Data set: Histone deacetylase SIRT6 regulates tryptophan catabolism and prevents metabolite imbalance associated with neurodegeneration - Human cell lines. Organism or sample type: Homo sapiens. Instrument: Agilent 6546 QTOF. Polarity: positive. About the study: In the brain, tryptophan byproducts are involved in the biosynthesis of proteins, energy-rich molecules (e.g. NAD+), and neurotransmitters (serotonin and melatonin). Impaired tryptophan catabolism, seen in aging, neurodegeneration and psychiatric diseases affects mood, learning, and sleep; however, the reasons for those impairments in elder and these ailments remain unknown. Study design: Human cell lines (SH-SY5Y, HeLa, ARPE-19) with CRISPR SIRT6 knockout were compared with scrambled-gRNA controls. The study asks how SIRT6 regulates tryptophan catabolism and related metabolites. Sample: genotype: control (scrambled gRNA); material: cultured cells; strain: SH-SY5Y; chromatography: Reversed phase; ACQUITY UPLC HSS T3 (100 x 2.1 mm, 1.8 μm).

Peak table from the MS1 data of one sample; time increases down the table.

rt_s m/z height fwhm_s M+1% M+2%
1066 688.490 1.8e4 19 52 -
1066 687.542 1.7e4 15 65 -
1066 887.561 1.7e4 11 61 -
1066 838.627 1.5e4 11 - -
1066 770.506 1.4e4 11 - -
1067 182.961 4.8e4 10 15 -
1068 134.045 2.2e4 18 - -
1068 158.165 2.0e4 10 - -
1068 354.931 1.4e4 8 - -
1069 639.223 3.2e4 6 - -
1069 474.225 3.0e4 6 - -
1069 704.522 2.6e4 20 42 -
1069 797.930 1.6e4 6 - -
1069 787.667 1.6e4 36 60 -
1071 730.537 6.7e4 20 47 -
1071 732.551 5.3e4 20 47 -
1071 813.682 4.2e4 15 46 26
1071 788.614 3.0e4 20 47 -
1071 758.568 2.5e4 20 53 -
1071 762.599 2.1e4 21 46 -
1071 816.645 1.7e4 21 - -
1071 476.327 1.5e4 18 - -
1071 801.682 1.5e4 35 53 -
1071 846.476 1.4e4 10 - -
1072 284.910 3.6e4 13 - -
1072 938.960 3.5e4 30 - -
1072 939.448 3.4e4 10 68 -
1072 211.946 2.6e4 9 - -
1072 424.741 1.9e4 9 44 -
1072 286.906 1.4e4 14 - -
1073 291.889 1.0e5 6 - -
1073 293.884 8.2e4 6 - -
1073 332.916 7.8e4 6 - -
1073 174.956 6.8e4 11 - -
1073 226.012 6.3e4 8 - -
1073 334.911 5.8e4 6 - -
1073 74.530 5.6e4 9 - -
1073 380.208 4.9e4 8 25 46
1073 176.953 4.7e4 11 - -
1073 53.018 3.9e4 8 - -
